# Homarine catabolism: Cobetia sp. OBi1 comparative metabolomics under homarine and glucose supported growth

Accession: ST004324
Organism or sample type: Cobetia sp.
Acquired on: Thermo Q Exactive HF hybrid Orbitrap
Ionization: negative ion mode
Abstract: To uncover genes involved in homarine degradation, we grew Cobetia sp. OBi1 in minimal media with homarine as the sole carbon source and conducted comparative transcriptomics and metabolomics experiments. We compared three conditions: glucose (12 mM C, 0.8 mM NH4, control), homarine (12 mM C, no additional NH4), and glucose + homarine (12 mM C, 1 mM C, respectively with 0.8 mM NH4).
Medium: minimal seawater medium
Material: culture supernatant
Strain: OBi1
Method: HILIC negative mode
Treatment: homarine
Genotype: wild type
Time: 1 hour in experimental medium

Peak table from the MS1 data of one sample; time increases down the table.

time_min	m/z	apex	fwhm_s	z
19.49	147.067	2.0e5	14	-
19.49	173.046	2.0e5	5	-
19.49	187.062	1.9e5	7	-
19.49	133.040	1.4e5	17	-
19.49	172.062	1.3e5	25	-
19.49	201.078	1.2e5	27	-
19.49	89.013	9.5e4	7	-
19.49	184.063	9.3e4	14	-
19.49	179.057	9.0e4	22	-
19.49	161.083	8.3e4	10	-
19.49	185.083	8.1e4	28	-
19.49	193.073	7.7e4	22	-
19.49	174.078	7.0e4	12	-
19.49	205.073	7.0e4	14	-
19.49	151.051	6.7e4	12	-
19.49	149.035	6.6e4	7	-
19.49	149.054	6.0e4	7	-
19.49	176.046	5.5e4	7	-
19.51	107.024	2.8e5	6	-
19.51	65.997	2.4e5	6	-
19.51	188.057	8.7e4	17	-
19.51	61.036	8.4e4	24	-
19.51	120.019	8.0e4	12	-
19.51	104.024	6.9e4	18	-
19.51	165.078	6.9e4	24	-
19.51	183.067	4.8e4	5	-
19.51	162.030	4.4e4	7	-
19.51	132.020	4.4e4	6	-
19.52	212.017	6.8e4	7	-
19.52	159.011	6.3e4	32	-
19.52	154.959	5.9e4	26	-
19.54	119.061	7.6e4	8	-
19.57	124.020	5.3e4	10	-
19.57	228.050	4.6e4	18	-
19.60	225.089	7.0e4	13	-
19.60	116.034	5.2e4	8	-
19.62	238.095	5.9e4	14	-
19.62	114.935	4.3e4	10	-
19.65	186.078	2.6e5	8	-
19.65	228.089	1.1e5	25	-
19.65	160.062	7.2e4	15	-
19.65	151.062	6.7e4	19	-
19.65	230.105	4.6e4	9	-
19.65	166.957	4.5e4	12	-
19.65	93.018	4.0e4	13	-
19.66	108.019	2.4e5	10	-
19.66	200.997	1.1e5	18	-
19.66	123.019	1.1e5	20	-
19.68	158.047	4.9e4	6	-
19.70	76.987	2.0e5	7	-
19.70	98.035	7.4e4	28	-
19.70	161.083	6.8e4	8	-
19.70	156.939	5.0e4	10	-
19.70	149.962	4.0e4	7	-
19.71	154.947	6.6e4	6	-
19.74	61.002	1.7e5	7	-
19.74	222.915	1.0e5	65	-
19.74	191.975	5.3e4	8	-
19.77	173.977	4.9e4	16	-
19.79	174.974	8.2e4	55	-
19.80	325.185	5.9e4	12	-
19.82	157.086	7.1e4	29	-
19.82	227.127	6.7e4	9	-
19.82	293.176	4.8e4	8	-
19.85	134.072	1.3e5	14	-
19.87	124.040	6.6e4	7	-
19.88	147.067	3.7e5	10	-
19.88	121.040	3.5e5	15	-
19.88	187.062	3.2e5	4	-
19.88	90.009	3.2e5	7	-
19.88	202.073	2.8e5	7	-
19.88	144.056	2.8e5	5	-
19.88	160.051	2.7e5	5	-
19.88	138.067	2.6e5	17	-
19.88	116.024	2.6e5	7	-
19.88	172.062	2.6e5	5	-
19.88	161.046	2.4e5	5	-
19.88	119.024	2.4e5	8	-
19.88	133.040	2.4e5	6	-
19.88	166.062	2.2e5	6	-
19.88	190.073	2.2e5	7	-
19.88	188.057	2.2e5	7	-
19.88	135.056	2.1e5	7	-
19.88	146.072	1.9e5	8	-
19.88	173.083	1.8e5	9	-
19.88	184.063	1.7e5	6	-
19.88	200.094	1.6e5	7	-
19.88	89.013	1.4e5	24	-
19.88	205.073	1.4e5	14	-
19.88	193.073	1.4e5	11	-
19.88	176.046	1.4e5	4	-
19.88	225.089	1.4e5	6	-
19.88	159.030	1.4e5	7	-
19.88	160.062	1.3e5	7	-
19.88	178.062	1.2e5	16	-
19.88	94.004	1.2e5	9	-
19.88	179.057	1.2e5	7	-
19.88	164.082	1.2e5	16	-
19.88	151.051	1.1e5	14	-
19.88	161.083	1.0e5	14	-
19.88	203.094	1.0e5	13	-
19.88	215.069	7.5e4	18	-
19.88	135.035	7.3e4	25	-
19.88	127.014	7.0e4	7	-
19.88	194.906	6.0e4	10	-
19.90	219.175	8.5e4	18	-
19.90	93.019	8.0e4	11	-
19.90	154.947	7.9e4	7	-
19.90	82.960	7.4e4	4	-
19.91	115.076	3.0e5	325	-
19.91	152.035	8.5e4	60	-
19.91	61.036	7.5e4	10	-
19.93	227.123	1.1e5	33	-
19.93	168.041	8.3e4	12	-
19.93	192.972	6.8e4	25	-
19.93	150.959	5.4e4	9	-
19.93	124.019	5.1e4	15	-
19.94	61.017	1.5e5	21	-
19.94	222.915	8.6e4	6	-
19.96	113.023	6.9e4	33	-
19.97	149.962	5.0e4	7	-
20.01	284.268	5.9e4	11	-
20.01	191.975	5.7e4	6	-
20.02	76.003	1.7e5	5	-
20.02	94.004	1.1e5	6	-
20.02	238.095	7.5e4	7	-
20.02	146.024	7.2e4	5	-
20.02	204.089	6.3e4	10	-
20.04	97.040	3.5e5	44	-
20.04	149.046	3.3e5	17	-
20.04	125.035	3.2e5	15	-
20.04	108.019	2.9e5	8	-
20.04	65.997	2.9e5	8	-
20.04	76.987	2.2e5	8	-
20.04	152.046	2.1e5	6	-
20.04	150.030	2.0e5	6	-
20.04	139.051	1.4e5	18	-
20.04	84.019	1.3e5	18	-
20.04	165.078	1.2e5	15	-
20.04	104.024	1.1e5	14	-
20.04	112.039	1.1e5	26	-
20.04	135.030	1.0e5	16	-
20.04	165.041	8.7e4	25	-
20.04	135.067	7.9e4	7	-
20.04	218.068	6.3e4	12	-
20.04	162.078	5.3e4	6	-
20.05	157.011	1.4e5	27	-
20.05	200.912	7.2e4	11	-
20.07	158.047	8.1e4	11	-
20.08	93.020	7.9e4	5	-
20.08	134.960	4.9e4	17	-
20.10	157.086	5.8e4	13	-
20.11	227.122	1.1e5	23	-
20.11	214.934	1.0e5	23	-
20.11	61.009	9.1e4	24	-
20.11	283.630	8.3e4	67	-
20.11	338.896	7.0e4	10	-
20.14	212.132	7.5e4	6	-
20.14	173.977	7.0e4	16	-
20.16	250.948	7.1e4	33	-
20.16	102.019	5.6e4	19	-
20.18	198.023	7.6e4	8	-
20.19	74.024	2.7e5	96	-
20.19	144.975	8.1e4	20	-
20.19	245.914	5.7e4	9	-
20.21	162.960	8.9e4	38	-
20.21	71.013	7.9e4	7	-
20.21	154.959	7.3e4	6	-
20.22	174.974	7.2e4	8	-
20.22	73.016	6.5e4	8	-
20.22	124.020	4.9e4	9	-
20.24	99.008	7.4e4	37	-
20.24	227.202	4.6e4	17	-
20.25	112.985	9.1e4	71	-
20.27	61.998	2.2e5	43	-
20.27	215.083	7.6e4	11	-
20.27	127.014	6.0e4	10	-
20.28	227.125	8.1e4	7	-
20.28	115.003	7.6e4	25	-
20.30	132.984	3.5e5	208	-
20.30	311.169	2.4e5	6	-
20.30	325.185	2.2e5	3	-
20.30	235.122	7.6e4	6	-
20.30	191.975	6.6e4	8	-
20.32	158.035	7.1e4	6	-
20.32	63.961	5.1e4	7	-
20.32	200.912	4.8e4	7	-
20.33	188.057	1.1e5	59	-
20.33	228.089	1.1e5	13	-
20.33	243.100	1.1e5	6	-
20.33	200.058	9.8e4	20	-
20.33	183.067	8.2e4	31	-
20.33	137.046	7.4e4	6	-
20.33	196.063	7.3e4	14	-
20.33	203.094	6.8e4	20	-
20.33	232.084	6.0e4	10	-
20.35	147.067	2.7e5	49	-
20.35	174.067	1.3e5	8	-
20.35	192.972	6.2e4	9	-
20.35	180.078	6.2e4	6	-
20.35	151.062	4.9e4	5	-
20.36	193.073	1.3e5	14	-
20.36	161.083	1.1e5	12	-
20.36	225.089	1.0e5	7	-
20.36	176.046	9.0e4	6	-
20.36	210.079	7.3e4	26	-
20.36	113.023	6.7e4	13	-
20.36	162.078	6.6e4	8	-
20.36	199.062	5.4e4	8	-
20.36	117.045	4.9e4	6	-
20.36	149.035	4.7e4	5	-
20.38	185.010	8.0e4	25	-
20.39	140.965	2.1e5	4	-
20.39	159.030	5.0e4	18	-
20.42	115.050	4.8e4	9	-
20.44	238.095	8.6e4	45	-
20.44	256.912	5.8e4	6	-
20.45	98.035	9.1e4	27	-
20.45	124.022	5.2e4	10	-
20.47	116.034	5.2e4	4	-
20.50	200.912	6.6e4	6	-
20.52	135.035	6.2e4	7	-
20.53	338.897	7.9e4	16	-
20.53	141.030	7.1e4	13	-
20.53	153.030	6.6e4	8	-
20.56	158.046	8.1e4	11	-
20.56	185.083	6.9e4	6	-
20.56	176.046	6.7e4	16	-
20.56	174.974	6.5e4	6	-
20.56	173.977	5.8e4	12	-
20.58	304.921	8.0e4	11	-
20.58	146.024	6.9e4	35	-
20.58	93.019	5.8e4	6	-
20.59	61.009	1.0e5	57	-
20.59	225.089	8.2e4	9	-
20.59	104.024	7.8e4	22	-
20.61	68.024	5.1e4	6	-
20.61	140.035	4.1e4	8	-
20.63	82.960	6.7e4	34	-
20.63	224.039	5.4e4	8	-
20.64	115.014	9.0e4	74	-
20.64	135.035	5.5e4	18	-
20.66	92.050	3.3e5	341	-
20.66	107.037	8.1e4	8	-
20.66	124.019	4.9e4	6	-
20.67	88.003	1.9e5	43	-
20.67	127.050	1.9e5	5	-
20.67	76.987	1.3e5	19	-
20.67	151.062	1.0e5	7	-
20.67	135.019	7.5e4	8	-
20.67	141.066	6.1e4	6	-
20.69	76.003	1.5e5	25	-
20.69	120.019	1.3e5	5	-
20.69	71.013	9.0e4	47	-
20.69	113.023	8.4e4	12	-
20.69	103.039	7.9e4	92	-
20.69	230.105	7.6e4	5	-
20.69	147.031	7.3e4	22	-
20.69	132.020	6.7e4	4	-
20.69	115.003	6.7e4	14	-
20.70	151.051	9.4e4	23	-
20.70	159.030	8.2e4	14	-
20.70	284.268	7.8e4	28	-
20.70	149.054	7.0e4	10	-
20.70	172.051	6.5e4	7	-
20.73	126.019	5.7e4	14	-
20.75	204.089	7.7e4	25	-
20.75	258.945	5.6e4	6	-
20.76	203.094	7.7e4	13	-
20.76	99.008	7.3e4	34	-
20.76	215.069	7.1e4	9	-
20.78	61.027	1.1e5	97	-
20.78	144.975	8.1e4	12	-
20.80	132.983	3.4e5	14	-
20.80	101.023	3.2e5	121	-
20.80	73.028	2.5e5	320	-
20.80	227.124	1.1e5	39	-
20.81	61.017	2.3e5	8	-
20.81	152.046	2.3e5	9	-
20.81	157.011	1.6e5	55	-
20.81	216.089	1.5e5	6	-
20.81	191.094	1.1e5	14	-
20.81	210.079	9.4e4	19	-
20.81	200.094	8.9e4	19	-
20.81	135.067	8.6e4	9	-
20.81	180.078	8.3e4	22	-
20.81	149.035	8.2e4	13	-
20.81	124.040	7.8e4	15	-
20.81	126.030	7.8e4	9	-
20.81	283.630	7.5e4	32	-
20.81	119.061	7.5e4	55	-
20.81	218.068	7.5e4	11	-
20.81	200.912	7.0e4	5	-
20.83	206.163	9.5e4	79	-
20.83	304.921	7.8e4	13	-
20.84	111.055	3.2e5	20	-
20.84	65.997	2.9e5	9	-
20.84	165.078	1.0e5	52	-
20.84	104.025	9.7e4	6	-
20.84	141.030	8.3e4	8	-
20.84	225.089	6.9e4	6	-
20.84	127.014	6.6e4	23	-
20.84	265.910	6.4e4	6	-
20.84	123.952	4.6e4	6	-
20.86	162.960	9.2e4	79	-
20.87	186.003	4.6e4	9	-
20.89	142.962	5.2e4	12	-
20.90	116.034	4.7e4	13	-
20.92	152.035	7.9e4	42	-
20.92	142.040	6.2e4	7	-
20.93	160.051	2.7e5	20	-
20.93	164.046	2.6e5	21	-
20.93	161.046	2.2e5	19	-
20.93	228.089	1.3e5	20	-
20.93	159.030	1.2e5	11	-
20.93	210.078	1.0e5	17	-
20.93	176.046	7.1e4	15	-
20.95	198.956	9.5e4	58	-
20.97	205.073	9.6e4	32	-
20.97	137.054	4.4e4	5	-
21.00	65.997	3.4e5	10	-
21.00	93.008	2.8e5	11	-
21.00	69.008	2.5e5	8	-
21.00	76.003	2.1e5	8	-
21.00	160.062	1.3e5	56	-
21.00	108.056	1.1e5	32	-
21.00	156.056	8.9e4	14	-
21.00	200.058	8.7e4	9	-
21.00	154.062	8.7e4	7	-
21.00	196.063	8.0e4	19	-
21.00	104.024	7.6e4	14	-
21.00	165.041	7.4e4	11	-
21.00	146.024	7.3e4	17	-
21.00	168.041	7.1e4	6	-
21.00	164.082	6.8e4	20	-
21.00	113.023	6.3e4	9	-
21.00	255.100	6.0e4	17	-
21.00	203.058	5.5e4	6	-
21.00	207.088	5.3e4	10	-
21.01	225.089	8.9e4	6	-
21.01	73.016	7.3e4	29	-
21.01	162.078	7.1e4	12	-
21.03	61.003	1.3e5	7	-
21.03	154.959	7.3e4	36	-
21.03	206.163	6.9e4	17	-
21.03	82.960	6.0e4	13	-
21.04	76.987	1.6e5	10	-
21.04	135.030	1.3e5	46	-
21.04	183.067	7.5e4	25	-
21.04	146.055	6.9e4	12	-
21.04	224.038	6.1e4	8	-
21.04	103.039	5.9e4	19	-
21.04	192.972	5.4e4	8	-
21.06	98.035	1.1e5	8	-
21.06	137.046	1.0e5	8	-
21.06	114.985	4.3e4	7	-
21.07	311.170	1.9e5	5	-
21.07	325.185	1.8e5	7	-
21.07	256.237	1.3e5	29	-
21.07	122.967	6.7e4	24	-
21.07	293.177	6.0e4	13	-
21.07	84.044	5.9e4	10	-
21.09	166.957	5.3e4	7	-
21.12	158.908	6.5e4	6	-
21.14	265.910	5.2e4	11	-
21.14	78.972	5.1e4	7	-
21.14	168.078	4.3e4	7	-
21.17	134.960	5.3e4	12	-
21.18	200.057	6.8e4	10	-
21.20	173.977	6.6e4	13	-
21.24	304.921	6.0e4	15	-
21.26	161.083	8.8e4	7	-
21.26	328.926	8.7e4	34	-
21.26	219.175	6.7e4	16	-
21.26	170.028	5.5e4	8	-
21.28	122.024	3.7e5	57	-
21.28	61.009	1.1e5	14	-
21.28	102.019	6.7e4	13	-
21.29	61.003	1.2e5	14	-
21.29	174.078	6.0e4	6	-
21.31	144.975	9.0e4	31	-
21.32	227.121	1.1e5	25	-
21.32	99.008	9.2e4	31	-
21.32	158.908	6.0e4	9	-
21.34	135.019	5.2e4	10	-
21.35	138.067	3.1e5	7	-
21.35	76.987	1.6e5	14	-
21.35	135.030	9.0e4	22	-
21.35	228.089	8.7e4	6	-
21.35	173.977	8.6e4	7	-
21.35	73.016	8.5e4	7	-
21.35	71.013	7.6e4	11	-
21.35	153.030	7.5e4	7	-
21.35	85.040	7.2e4	9	-
21.35	180.078	6.0e4	8	-
21.35	135.035	5.8e4	7	-
21.37	61.027	1.0e5	27	-
21.37	206.163	9.6e4	20	-
21.37	93.019	7.8e4	17	-
21.37	115.050	6.5e4	6	-
